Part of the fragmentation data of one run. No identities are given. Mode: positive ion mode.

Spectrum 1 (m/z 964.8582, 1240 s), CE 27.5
#Ion m/z	Relative
71.0858	56
81.0703	78
83.0860	51
85.1015	57
91.9491	48
91.9540	54
95.0858	100
97.1016	50
109.1018	92
116.1075	47
183.1749	81
467.4117	87
521.4553	66
879.7377	70

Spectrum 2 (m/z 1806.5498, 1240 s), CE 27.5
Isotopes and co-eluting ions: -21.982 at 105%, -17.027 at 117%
#Ion m/z	Relative
137.9214	50
339.2902	94
355.2125	67
586.2321	79
856.2946	84
894.8425	95
941.9515	96
1086.3737	88
1180.7231	98
1186.6792	100
1266.7036	93

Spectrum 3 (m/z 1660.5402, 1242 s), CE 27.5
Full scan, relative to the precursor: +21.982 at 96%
#Ion m/z	Relative
523.4739	40
524.4764	17
549.4895	88
550.4935	41
570.5493	100
571.5521	43
575.5054	45
576.5087	22
577.5206	49
578.5239	24
603.5370	21
828.7167	17
854.7328	23
855.7353	19

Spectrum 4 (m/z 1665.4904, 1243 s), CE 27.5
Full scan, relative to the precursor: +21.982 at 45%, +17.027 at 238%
#Ion m/z	Relative
523.4780	6
549.4882	11
570.5498	9
571.4735	10
572.4796	6
575.5058	5
577.5219	7
592.5306	15
597.4844	7
599.5047	8
834.7567	68
835.7601	45
853.7282	100
854.7322	81

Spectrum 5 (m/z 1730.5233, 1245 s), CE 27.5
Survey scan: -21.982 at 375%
#Ion m/z	Relative
121.1010	16
135.1167	14
265.2532	19
339.2909	41
523.4745	15
549.4907	40
551.5081	13
575.5051	61
577.5202	100
578.5225	38
601.5206	35
603.5352	32
625.5214	16
651.5418	14

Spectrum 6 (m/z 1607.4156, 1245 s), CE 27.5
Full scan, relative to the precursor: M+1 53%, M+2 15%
#Ion m/z	Relative
523.4736	23
524.4792	6
545.4548	15
546.4604	6
549.4927	8
551.5046	8
569.5455	8
571.4702	12
578.5234	6
599.5031	8
801.6970	67
802.6988	50
827.7122	100
828.7142	88

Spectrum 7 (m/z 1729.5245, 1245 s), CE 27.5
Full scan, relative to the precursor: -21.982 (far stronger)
#Ion m/z	Relative
121.1009	10
135.1164	11
265.2536	8
313.2752	10
339.2904	19
549.4913	27
551.5054	14
575.5057	24
577.5203	100
601.5281	10
603.5347	16
625.5205	24
627.5384	19
651.5388	12

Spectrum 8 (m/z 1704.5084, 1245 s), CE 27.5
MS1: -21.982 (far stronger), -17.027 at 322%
#Ion m/z	Relative
265.2545	24
333.3336	17
339.2898	18
523.4774	16
549.4904	40
575.5055	55
577.5236	100
578.5231	17
601.5229	32
603.5381	35
684.8732	18
808.7910	18
1268.5814	19
1329.2136	17

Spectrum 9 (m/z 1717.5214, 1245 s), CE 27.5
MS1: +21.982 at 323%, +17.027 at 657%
#Ion m/z	Relative
339.2933	26
549.4850	17
576.5105	17
577.5248	38
601.5206	16
603.5414	15
623.5077	29
834.7560	33
835.7679	24
905.7545	100
906.7668	70
1473.3040	15
1527.4807	13
1713.4066	15

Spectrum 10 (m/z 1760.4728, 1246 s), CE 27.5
#Ion m/z	Relative
135.1170	19
265.2531	22
339.2902	24
575.5042	58
576.5078	65
577.5174	51
578.5243	30
601.5203	81
602.5239	89
603.5327	100
604.5393	66
605.5420	28
929.7601	82
955.7737	39

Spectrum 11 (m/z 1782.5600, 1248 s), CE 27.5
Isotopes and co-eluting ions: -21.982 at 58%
#Ion m/z	Relative
123.1167	11
135.1168	19
149.1328	12
265.2533	25
339.2905	58
575.5048	44
577.5209	51
578.5247	30
601.5208	100
603.5363	85
604.5458	14
627.5390	39
629.5530	17
652.5394	14

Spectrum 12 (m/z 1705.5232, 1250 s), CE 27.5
#Ion m/z	Relative
121.1015	12
265.2533	18
339.2900	18
549.4897	52
550.4929	20
551.5054	12
575.5055	100
576.5084	40
577.5206	86
578.5242	32
601.5210	51
602.5245	21
603.5363	42
604.5405	15

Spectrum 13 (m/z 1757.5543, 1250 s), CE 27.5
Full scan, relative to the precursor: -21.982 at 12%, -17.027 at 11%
#Ion m/z	Relative
121.1015	14
135.1172	15
265.2531	23
339.2900	37
549.4905	13
575.5052	72
576.5090	27
577.5204	59
578.5232	19
601.5208	100
602.5246	31
603.5366	71
604.5397	25
627.5352	17

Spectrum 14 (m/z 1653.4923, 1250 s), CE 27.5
#Ion m/z	Relative
123.1172	15
239.2374	15
265.2532	20
523.4737	63
524.4788	25
549.4899	97
550.4927	46
551.5049	37
575.5053	98
576.5078	42
577.5213	100
578.5239	45
601.5197	27
603.5363	25

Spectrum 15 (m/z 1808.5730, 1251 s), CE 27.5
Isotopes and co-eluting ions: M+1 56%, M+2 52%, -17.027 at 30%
#Ion m/z	Relative
283.0759	24
291.2138	25
339.2912	98
342.7137	28
409.8256	25
459.3893	28
575.5049	48
577.5248	100
601.5275	69
603.5410	68
627.5342	49
651.5367	48
1117.3740	34
1344.0833	33

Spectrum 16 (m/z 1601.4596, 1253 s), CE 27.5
#Ion m/z	Relative
130.0005	5
132.2980	5
152.6248	5
239.9493	6
248.2881	7
299.3017	7
454.5121	9
523.4744	19
598.3085	10
625.5159	13
649.5182	13
831.4523	10
931.7770	100
1430.5420	10

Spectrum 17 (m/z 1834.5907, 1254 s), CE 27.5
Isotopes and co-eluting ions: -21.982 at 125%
#Ion m/z	Relative
136.7356	21
233.7228	27
236.4656	28
339.2903	67
577.5224	100
578.5299	36
594.9694	40
603.5394	57
627.5406	41
1112.1256	46
1130.5724	48
1171.4160	43

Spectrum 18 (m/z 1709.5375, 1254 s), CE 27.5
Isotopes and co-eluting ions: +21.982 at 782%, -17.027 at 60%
#Ion m/z	Relative
339.2934	19
362.6106	19
550.5032	23
563.5047	91
564.5114	47
576.5108	49
577.5192	100
578.5276	55
589.5226	47
590.5277	41
592.5314	23
603.5360	57
604.5428	37
931.7962	25

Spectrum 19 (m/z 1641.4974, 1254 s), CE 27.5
#Ion m/z	Relative
523.4715	39
549.4868	39
563.5061	100
564.5145	39
577.5190	53
578.5212	37
590.5213	30
623.3021	27
695.0989	32
785.6894	34
879.7466	82
1104.7256	34
1235.8020	31
1417.3384	34

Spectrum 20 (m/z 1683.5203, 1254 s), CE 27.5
#Ion m/z	Relative
116.2868	34
128.5464	33
129.8100	40
130.6422	31
140.1458	33
184.5201	42
380.1174	54
563.5084	96
564.5096	100
577.5231	66
578.5258	66
756.8651	69
828.7081	75
879.7534	91

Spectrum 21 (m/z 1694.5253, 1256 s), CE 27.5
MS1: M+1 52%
#Ion m/z	Relative
313.2751	24
339.2925	25
537.4926	27
549.4891	22
551.5037	24
563.5059	41
564.5099	17
575.5013	52
577.5195	100
578.5284	40
601.5244	17
603.5400	32
627.5329	16
931.7806	47

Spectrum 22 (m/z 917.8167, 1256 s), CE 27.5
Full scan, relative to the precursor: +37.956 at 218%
#Ion m/z	Relative
69.0701	35
81.0702	100
83.0858	52
91.9482	53
91.9542	63
95.0859	65
97.1012	46
109.1015	37
135.1174	39
605.5397	52
616.5328	56
617.5447	52
618.5417	93
712.2927	36

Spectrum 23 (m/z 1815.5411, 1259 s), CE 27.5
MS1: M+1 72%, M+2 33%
#Ion m/z	Relative
339.2904	9
577.5229	8
599.5020	12
623.5029	8
625.5178	9
627.5385	8
649.5172	33
650.5249	9
905.7592	90
906.7620	43
931.7761	100
932.7795	51
957.7921	10
958.7980	7

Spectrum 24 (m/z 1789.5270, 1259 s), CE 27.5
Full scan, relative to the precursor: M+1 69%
#Ion m/z	Relative
339.2911	4
577.5198	8
599.5000	11
604.5429	4
623.5065	13
624.5027	3
649.5192	15
650.5277	6
879.7433	13
880.7521	5
905.7606	100
906.7634	61
931.7772	22
932.7794	13

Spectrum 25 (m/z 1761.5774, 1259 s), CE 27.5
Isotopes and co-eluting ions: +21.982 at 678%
#Ion m/z	Relative
268.4500	15
269.3033	15
292.8084	16
339.2916	22
379.6198	16
455.7813	19
577.5234	58
578.5258	39
603.5399	100
604.5406	50
667.5765	19
808.5737	19
822.7975	18
1223.7859	24

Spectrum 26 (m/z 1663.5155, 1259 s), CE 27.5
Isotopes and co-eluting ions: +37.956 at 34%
#Ion m/z	Relative
115.9150	37
146.1811	51
156.7228	49
172.4350	46
174.9073	55
192.4167	49
213.1065	50
247.9316	53
306.5534	62
313.7025	64
374.6375	71
410.0296	64
481.9636	67
943.3595	100

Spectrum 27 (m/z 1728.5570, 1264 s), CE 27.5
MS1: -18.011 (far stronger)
#Ion m/z	Relative
135.1171	8
147.1167	10
161.1326	16
162.1361	8
175.1480	9
223.1678	32
243.2110	9
244.2150	7
369.3526	100
370.3558	98
371.3596	43
372.3614	8
591.5127	67
632.5454	7

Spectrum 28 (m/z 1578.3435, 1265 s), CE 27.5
#Ion m/z	Relative
208.6642	4
261.9925	3
509.0344	4
577.5234	11
578.5225	7
599.5048	13
600.5120	9
604.5438	4
625.5198	10
626.5259	5
881.7585	100
882.7618	81
1256.7784	5
1326.3073	5

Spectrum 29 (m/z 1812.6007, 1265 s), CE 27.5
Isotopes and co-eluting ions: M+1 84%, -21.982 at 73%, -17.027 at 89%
#Ion m/z	Relative
129.4920	13
135.1172	20
137.6685	12
145.1794	12
153.8876	12
161.9215	14
265.2534	24
339.2899	58
444.2401	23
577.5231	56
578.5251	21
603.5384	100
627.5384	28
629.5569	44

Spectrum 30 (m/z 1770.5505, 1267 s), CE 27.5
#Ion m/z	Relative
603.5399	14
604.5389	24
605.5431	15
625.5158	23
626.5249	39
627.5233	22
881.7562	26
882.7684	66
883.7664	80
884.7627	28
907.7708	26
908.7785	84
909.7839	100
910.7850	52

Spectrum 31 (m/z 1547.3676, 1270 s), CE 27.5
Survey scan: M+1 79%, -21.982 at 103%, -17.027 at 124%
#Ion m/z	Relative
132.0131	5
138.6542	6
175.8187	6
238.8217	7
245.5409	7
251.6763	6
293.3654	7
338.6941	9
403.2629	8
457.5275	8
551.5084	40
577.5203	100
683.3169	9
849.4501	12

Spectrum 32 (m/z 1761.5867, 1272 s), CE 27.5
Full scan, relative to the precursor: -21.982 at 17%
#Ion m/z	Relative
121.1014	7
123.1171	5
135.1168	5
247.2426	6
265.2534	14
313.2751	6
339.2916	10
577.5201	83
578.5208	26
603.5372	100
604.5406	32
605.5538	8
629.5569	12
655.5646	5

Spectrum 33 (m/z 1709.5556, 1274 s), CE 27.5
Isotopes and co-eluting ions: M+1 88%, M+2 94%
#Ion m/z	Relative
208.5111	7
265.2501	9
265.3996	8
303.5063	7
336.1309	10
524.3530	10
551.5109	23
577.5230	100
578.5268	31
603.5381	27
688.9886	11
807.1751	11
1021.2736	11
1381.7959	13

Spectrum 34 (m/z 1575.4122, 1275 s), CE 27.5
#Ion m/z	Relative
135.1164	14
192.1049	10
194.2866	11
248.2092	10
265.2549	12
339.2904	12
380.3493	13
417.4152	14
577.5213	30
601.5236	13
603.5363	100
1008.6376	16
1130.4281	16
1228.4851	18

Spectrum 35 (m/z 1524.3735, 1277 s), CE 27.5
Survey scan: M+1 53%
#Ion m/z	Relative
158.0649	9
204.3111	9
239.2381	20
265.2536	17
316.1921	10
524.0092	11
551.5042	42
552.5104	21
577.5195	100
578.5254	48
676.2805	13
751.0501	12
1197.4097	12
1464.4510	12

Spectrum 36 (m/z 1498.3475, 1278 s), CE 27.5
#Ion m/z	Relative
129.0743	28
132.0158	25
160.0846	27
280.0259	30
523.4740	50
551.5048	100
552.5074	52
579.5305	31
951.3436	30
1112.0803	39

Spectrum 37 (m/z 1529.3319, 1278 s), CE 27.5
#Ion m/z	Relative
122.9707	20
472.0809	20
558.9277	19
599.5005	36
855.7419	100
856.7492	100
955.4555	20

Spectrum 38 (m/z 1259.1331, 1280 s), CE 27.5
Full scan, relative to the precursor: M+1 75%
#Ion m/z	Relative
91.9506	96
105.8878	16
354.7746	21
369.3525	100
374.3726	18

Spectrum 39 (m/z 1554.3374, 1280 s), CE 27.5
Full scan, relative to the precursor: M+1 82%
#Ion m/z	Relative
127.8298	5
314.0785	9
577.5259	12
599.5076	18
625.5162	10
862.4149	10
881.7589	100
1396.2728	12

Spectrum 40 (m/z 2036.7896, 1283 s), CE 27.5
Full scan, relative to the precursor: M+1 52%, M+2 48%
#Ion m/z	Relative
147.1165	9
161.1326	13
175.1475	7
189.1644	4
233.2266	4
243.2103	5
257.2280	6
259.2418	4
369.3530	100
370.3564	16
509.0530	5
1112.9153	5
1807.0814	6
2034.3571	5

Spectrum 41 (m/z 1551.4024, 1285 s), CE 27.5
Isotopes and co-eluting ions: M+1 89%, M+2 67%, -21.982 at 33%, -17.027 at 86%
#Ion m/z	Relative
170.1396	11
259.3819	11
260.8265	12
267.2805	13
286.3056	15
361.2744	14
551.5103	39
564.6793	17
577.5196	89
579.5385	80
583.0684	15
605.5513	100
644.9568	19
915.7898	19

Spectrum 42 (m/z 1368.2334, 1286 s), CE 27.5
#Ion m/z	Relative
213.1832	46
369.3530	59
370.3565	100
383.1112	55
396.8708	59
451.6878	56
469.6649	59

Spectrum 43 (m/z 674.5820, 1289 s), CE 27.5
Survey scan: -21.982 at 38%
#Ion m/z	Relative
91.9476	19
91.9537	41
95.0859	16
150.1366	12
227.7839	11
257.2267	11
303.2303	25
304.2340	43
305.2361	32
308.3521	12
370.3584	15
428.7613	11
594.1758	12
674.5840	100

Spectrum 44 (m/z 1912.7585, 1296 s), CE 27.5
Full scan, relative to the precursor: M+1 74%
#Ion m/z	Relative
135.1173	6
147.1173	9
149.1330	4
161.1330	10
175.1487	5
189.1645	4
203.1802	3
215.1801	4
233.2270	4
243.2115	6
259.2425	4
287.2742	4
369.3528	100
370.3559	15

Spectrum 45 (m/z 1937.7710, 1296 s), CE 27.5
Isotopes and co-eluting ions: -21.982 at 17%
#Ion m/z	Relative
135.1173	7
147.1173	10
149.1329	4
161.1330	11
175.1486	6
189.1643	4
215.1798	4
233.2270	4
243.2113	6
257.2271	4
259.2427	4
287.2739	4
369.3528	100
370.3558	15

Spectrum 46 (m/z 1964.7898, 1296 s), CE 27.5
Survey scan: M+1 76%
#Ion m/z	Relative
135.1172	7
147.1172	9
149.1330	4
161.1330	10
175.1486	5
189.1644	4
203.1799	4
215.1801	4
233.2272	4
243.2114	6
259.2426	4
287.2738	4
369.3527	100
370.3560	14

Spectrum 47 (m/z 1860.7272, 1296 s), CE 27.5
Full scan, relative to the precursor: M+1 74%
#Ion m/z	Relative
135.1172	7
147.1173	10
149.1328	4
161.1330	10
175.1486	6
189.1645	4
203.1801	4
233.2267	4
243.2113	6
257.2269	4
259.2429	4
287.2737	4
369.3526	100
370.3558	18

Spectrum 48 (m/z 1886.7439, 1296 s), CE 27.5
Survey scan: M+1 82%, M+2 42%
#Ion m/z	Relative
135.1172	7
147.1172	10
149.1329	4
161.1329	10
175.1486	4
189.1641	4
203.1799	4
215.1798	4
233.2270	4
243.2113	6
259.2430	4
287.2735	4
369.3525	100
370.3559	16

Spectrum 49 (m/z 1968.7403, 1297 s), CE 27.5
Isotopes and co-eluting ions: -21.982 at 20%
#Ion m/z	Relative
147.1170	4
161.1329	4
303.2301	33
304.2331	4
329.2466	26
369.3526	20
370.3566	14
371.3605	8
671.5757	100
672.5782	25
697.5906	69
698.5942	15

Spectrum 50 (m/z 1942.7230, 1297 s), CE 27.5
#Ion m/z	Relative
147.1169	5
161.1327	6
303.2305	32
329.2453	40
369.3538	22
370.3567	26
371.3597	10
671.5756	94
671.6870	4
672.5811	29
697.5914	100
698.5950	30
699.3257	3
924.5635	3

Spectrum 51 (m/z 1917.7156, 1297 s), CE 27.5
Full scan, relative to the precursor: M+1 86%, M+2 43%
#Ion m/z	Relative
303.2301	30
304.2332	3
329.2460	7
369.3524	11
370.3553	9
371.3614	3
645.5610	4
671.5764	100
672.5802	30
697.5923	23
698.5971	7

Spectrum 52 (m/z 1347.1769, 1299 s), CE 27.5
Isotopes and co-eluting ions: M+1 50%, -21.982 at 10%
#Ion m/z	Relative
135.1174	3
147.1172	4
303.2298	32
304.2337	8
329.2459	80
330.2500	22
369.3532	10
370.3566	8
371.3592	3
671.5764	39
672.5779	37
697.5919	100
698.4794	4
698.5955	86

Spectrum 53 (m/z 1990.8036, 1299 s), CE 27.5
#Ion m/z	Relative
147.1174	10
149.1330	3
161.1329	11
175.1485	6
189.1642	4
203.1798	4
215.1804	4
233.2271	4
243.2117	7
257.2261	4
259.2431	4
287.2737	4
369.3526	100
370.3561	13

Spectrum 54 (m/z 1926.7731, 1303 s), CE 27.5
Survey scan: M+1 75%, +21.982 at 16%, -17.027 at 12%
#Ion m/z	Relative
135.1166	7
147.1174	11
149.1323	3
161.1324	8
189.1643	3
203.1795	4
229.1958	3
243.2116	7
259.2424	4
287.2753	3
369.3528	100
370.3567	15
461.1831	3
595.3685	3

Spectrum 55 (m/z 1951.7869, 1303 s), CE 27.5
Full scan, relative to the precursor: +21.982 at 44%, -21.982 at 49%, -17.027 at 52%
#Ion m/z	Relative
135.1168	7
147.1169	7
149.1332	5
161.1323	10
168.6835	4
175.1487	7
179.1796	4
206.2474	5
233.2278	5
243.2116	6
257.2265	5
287.8855	5
355.5334	5
369.3526	100

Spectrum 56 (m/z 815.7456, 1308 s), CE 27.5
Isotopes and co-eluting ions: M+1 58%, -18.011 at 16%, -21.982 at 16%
#Ion m/z	Relative
57.0704	19
91.9500	79
163.9783	25
184.0749	75
225.2810	25
399.2576	29
425.3722	26
460.0081	29
539.1524	34
779.9372	28
811.8116	39
815.7425	100

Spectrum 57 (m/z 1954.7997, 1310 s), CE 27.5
#Ion m/z	Relative
135.1173	8
147.1167	16
161.1321	10
361.2077	9
369.3531	100
370.3571	58
371.3611	11
386.5393	8
506.4121	9
636.7433	9
772.5499	9
1669.5332	11
1821.8645	10
1917.1992	11

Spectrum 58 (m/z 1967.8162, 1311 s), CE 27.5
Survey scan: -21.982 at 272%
#Ion m/z	Relative
135.1167	10
147.1165	9
161.1324	9
175.1486	5
233.2248	5
243.2117	6
244.2827	5
275.8855	5
369.3525	100
370.3570	11
421.5732	6
494.6615	6
895.8162	6
1372.6179	6

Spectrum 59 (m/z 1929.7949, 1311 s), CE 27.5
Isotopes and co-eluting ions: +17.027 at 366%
#Ion m/z	Relative
135.1524	7
143.5867	7
234.5165	11
279.6263	10
305.3900	11
350.6101	13
369.3537	100
549.0074	14
725.7945	13
898.5576	13
938.8316	17
1488.5454	15
1509.4791	15

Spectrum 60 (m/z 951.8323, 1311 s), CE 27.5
#Ion m/z	Relative
86.8962	30
91.9486	100
91.9547	70
97.8942	24
111.1473	27
258.1333	28
273.7263	35
349.8143	32
357.1265	27
445.9523	31
793.5566	35
951.8287	81

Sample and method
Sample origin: Mus musculus
Mass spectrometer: Thermo Q Exactive Orbitrap
Sample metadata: treatment: vehicle; material: blood plasma; medium: linoleic acid-enriched diet; diet: LA; sample source: Plasma; chromatography: Reversed phase; Thermo Acclaim C30 (150 x 2.1mm,3um)
Project: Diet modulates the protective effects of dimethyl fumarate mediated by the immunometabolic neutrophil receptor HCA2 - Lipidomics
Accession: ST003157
